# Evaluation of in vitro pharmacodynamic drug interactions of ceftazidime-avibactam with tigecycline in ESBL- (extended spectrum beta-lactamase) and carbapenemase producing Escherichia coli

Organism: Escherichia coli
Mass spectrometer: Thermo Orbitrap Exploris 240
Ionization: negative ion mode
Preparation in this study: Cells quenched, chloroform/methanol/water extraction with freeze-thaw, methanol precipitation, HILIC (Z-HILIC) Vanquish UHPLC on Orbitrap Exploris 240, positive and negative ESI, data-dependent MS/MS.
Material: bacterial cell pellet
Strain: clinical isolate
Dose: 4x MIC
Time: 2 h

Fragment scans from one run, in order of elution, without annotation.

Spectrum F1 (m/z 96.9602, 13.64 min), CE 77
above 20% of base peak: 78.959 / 79.958 / 96.960

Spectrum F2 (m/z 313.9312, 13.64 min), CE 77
above 20% of base peak: 61.988
below 20%: 50.063 / 53.841 / 58.999 / 78.341 / 98.496 / 111.676 / 176.688

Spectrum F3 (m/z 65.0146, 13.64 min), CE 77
above 20% of base peak: 65.015
below 20%: 47.377

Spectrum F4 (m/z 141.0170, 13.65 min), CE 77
above 20% of base peak: 59.014

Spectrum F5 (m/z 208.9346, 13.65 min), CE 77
above 20% of base peak: 70.469 / 122.639

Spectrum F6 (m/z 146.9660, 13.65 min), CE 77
above 20% of base peak: 61.988
below 20%: 45.994 / 57.035 / 129.020

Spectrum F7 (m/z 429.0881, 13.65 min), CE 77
above 20% of base peak: 57.032 / 128.036 / 143.046 / 304.063 / 304.749

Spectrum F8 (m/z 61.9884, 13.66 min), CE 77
above 20% of base peak: 61.988
below 20%: 45.994

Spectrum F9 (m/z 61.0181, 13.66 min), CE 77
above 20% of base peak: 61.018

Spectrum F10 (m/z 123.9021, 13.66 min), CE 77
above 20% of base peak: 123.902
below 20%: 67.674 / 79.558 / 81.074 / 98.622 / 112.676

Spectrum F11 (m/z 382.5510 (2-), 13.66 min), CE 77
above 20% of base peak: 86.724 / 134.047 / 226.190 / 280.739 / 296.183 / 513.847 / 721.013

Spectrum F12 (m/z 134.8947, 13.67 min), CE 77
above 20% of base peak: 134.895
below 20%: 99.926 / 108.001

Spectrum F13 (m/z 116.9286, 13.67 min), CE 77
above 20% of base peak: 99.926 / 116.929
below 20%: 73.030

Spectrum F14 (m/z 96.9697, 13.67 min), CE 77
above 20% of base peak: 78.959 / 79.957 / 96.970

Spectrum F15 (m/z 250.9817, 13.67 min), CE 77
above 20% of base peak: 54.575 / 56.697 / 71.457 / 74.135 / 82.817 / 99.941 / 108.239 / 170.804

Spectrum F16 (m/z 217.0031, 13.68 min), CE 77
above 20% of base peak: 59.014 / 174.992
below 20%: 81.596 / 130.864

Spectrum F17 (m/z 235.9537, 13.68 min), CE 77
above 20% of base peak: 51.263 / 54.373 / 58.081 / 59.014 / 60.117 / 144.240 / 199.916

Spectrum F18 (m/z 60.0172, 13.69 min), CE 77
above 20% of base peak: 60.017

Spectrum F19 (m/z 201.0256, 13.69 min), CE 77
above 20% of base peak: 59.014
below 20%: 157.037 / 201.027

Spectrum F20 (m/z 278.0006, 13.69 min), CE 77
above 20% of base peak: 61.627 / 61.989 / 69.722 / 83.213 / 136.866 / 164.030

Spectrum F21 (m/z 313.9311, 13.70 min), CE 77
above 20% of base peak: 61.988
below 20%: 62.041 / 68.829

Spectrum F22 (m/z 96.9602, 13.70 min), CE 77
above 20% of base peak: 78.959 / 79.957 / 96.960

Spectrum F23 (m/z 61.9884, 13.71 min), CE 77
above 20% of base peak: 61.988
below 20%: 45.993

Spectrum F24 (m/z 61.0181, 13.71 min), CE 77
above 20% of base peak: 61.018
below 20%: 50.917

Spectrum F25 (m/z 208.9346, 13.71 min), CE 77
above 20% of base peak: 55.569 / 67.901

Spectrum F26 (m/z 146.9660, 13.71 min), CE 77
above 20% of base peak: 61.988
below 20%: 129.020

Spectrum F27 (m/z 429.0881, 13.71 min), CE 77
above 20% of base peak: 110.018 / 128.036 / 143.047 / 304.061

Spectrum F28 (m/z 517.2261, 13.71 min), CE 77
above 20% of base peak: 63.753 / 216.099 / 220.160 / 228.590 / 484.620 / 517.229

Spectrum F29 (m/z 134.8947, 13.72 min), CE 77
above 20% of base peak: 134.895
below 20%: 45.986 / 81.054 / 99.926

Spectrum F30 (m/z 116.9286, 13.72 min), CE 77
above 20% of base peak: 99.926 / 116.929
below 20%: 73.030

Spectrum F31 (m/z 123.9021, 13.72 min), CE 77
above 20% of base peak: 123.902
below 20%: 56.017 / 60.016 / 88.020 / 94.030

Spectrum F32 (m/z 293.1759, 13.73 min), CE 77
above 20% of base peak: 220.146 / 221.155 / 236.105
below 20%: 72.934 / 77.997 / 237.193 / 237.259 / 274.881

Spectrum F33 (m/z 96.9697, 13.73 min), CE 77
above 20% of base peak: 78.959 / 96.970
below 20%: 76.970 / 79.957

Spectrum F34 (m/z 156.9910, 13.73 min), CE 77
above 20% of base peak: 59.014
below 20%: 68.075 / 90.878

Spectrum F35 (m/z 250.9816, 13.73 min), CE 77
above 20% of base peak: 56.991 / 76.214 / 78.534 / 192.170 / 196.996

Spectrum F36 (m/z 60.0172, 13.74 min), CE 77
above 20% of base peak: 60.017

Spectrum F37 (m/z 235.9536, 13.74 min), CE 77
above 20% of base peak: 52.963 / 59.014 / 63.195 / 69.329 / 96.190 / 156.296

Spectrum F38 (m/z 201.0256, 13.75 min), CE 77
above 20% of base peak: 59.014
below 20%: 157.036 / 201.025

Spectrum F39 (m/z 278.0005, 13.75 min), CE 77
above 20% of base peak: 52.753 / 56.229 / 61.989 / 122.232 / 122.589 / 216.454 / 272.333

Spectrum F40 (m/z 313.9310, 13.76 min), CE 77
above 20% of base peak: 61.989
below 20%: 53.599 / 62.487 / 78.063 / 80.321 / 120.749 / 147.795 / 249.339 / 296.724

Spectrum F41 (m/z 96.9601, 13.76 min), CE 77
above 20% of base peak: 78.959 / 96.960
below 20%: 55.033 / 76.970 / 79.957

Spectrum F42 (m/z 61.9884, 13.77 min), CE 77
above 20% of base peak: 61.988
below 20%: 45.994

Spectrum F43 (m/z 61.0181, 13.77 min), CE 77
above 20% of base peak: 61.018

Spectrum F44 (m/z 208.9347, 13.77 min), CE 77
above 20% of base peak: 85.118 / 89.948 / 150.065 / 150.969 / 151.178

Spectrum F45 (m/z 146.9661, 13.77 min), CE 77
above 20% of base peak: 61.988
below 20%: 129.020

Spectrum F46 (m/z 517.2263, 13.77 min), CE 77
above 20% of base peak: 128.035 / 209.184 / 412.496 / 517.225

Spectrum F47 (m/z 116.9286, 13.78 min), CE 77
above 20% of base peak: 99.926 / 116.929
below 20%: 73.030

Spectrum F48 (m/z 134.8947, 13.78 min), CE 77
above 20% of base peak: 134.895
below 20%: 67.984 / 94.947 / 99.926

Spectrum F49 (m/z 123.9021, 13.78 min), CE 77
above 20% of base peak: 123.902
below 20%: 64.432 / 66.123 / 109.778

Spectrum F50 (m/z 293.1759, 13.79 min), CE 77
above 20% of base peak: 220.148 / 221.155 / 236.106
below 20%: 274.881

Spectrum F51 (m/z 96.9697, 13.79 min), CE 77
above 20% of base peak: 78.959 / 96.970
below 20%: 79.958

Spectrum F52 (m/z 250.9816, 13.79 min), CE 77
above 20% of base peak: 54.099 / 56.843 / 119.721

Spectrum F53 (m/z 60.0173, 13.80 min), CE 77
above 20% of base peak: 60.017

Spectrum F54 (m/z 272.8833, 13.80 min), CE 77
above 20% of base peak: 99.926 / 116.929
below 20%: 68.197 / 76.119 / 76.652 / 77.383 / 115.501 / 272.884

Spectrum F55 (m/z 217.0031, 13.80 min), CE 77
above 20% of base peak: 59.014 / 174.993
below 20%: 124.129 / 198.854

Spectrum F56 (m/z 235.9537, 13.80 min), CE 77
above 20% of base peak: 56.771 / 59.014 / 86.846 / 213.246

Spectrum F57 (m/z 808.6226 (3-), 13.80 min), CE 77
above 20% of base peak: 168.530 / 192.178 / 214.072 / 326.066 / 520.557

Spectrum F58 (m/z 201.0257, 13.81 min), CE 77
above 20% of base peak: 59.014
below 20%: 50.182 / 54.172 / 61.695 / 93.950 / 100.163 / 105.239 / 137.788 / 201.026

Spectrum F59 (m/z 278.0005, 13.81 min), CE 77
above 20% of base peak: 57.176 / 61.988 / 79.571 / 104.818

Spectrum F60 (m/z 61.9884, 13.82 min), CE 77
above 20% of base peak: 61.988
below 20%: 45.993
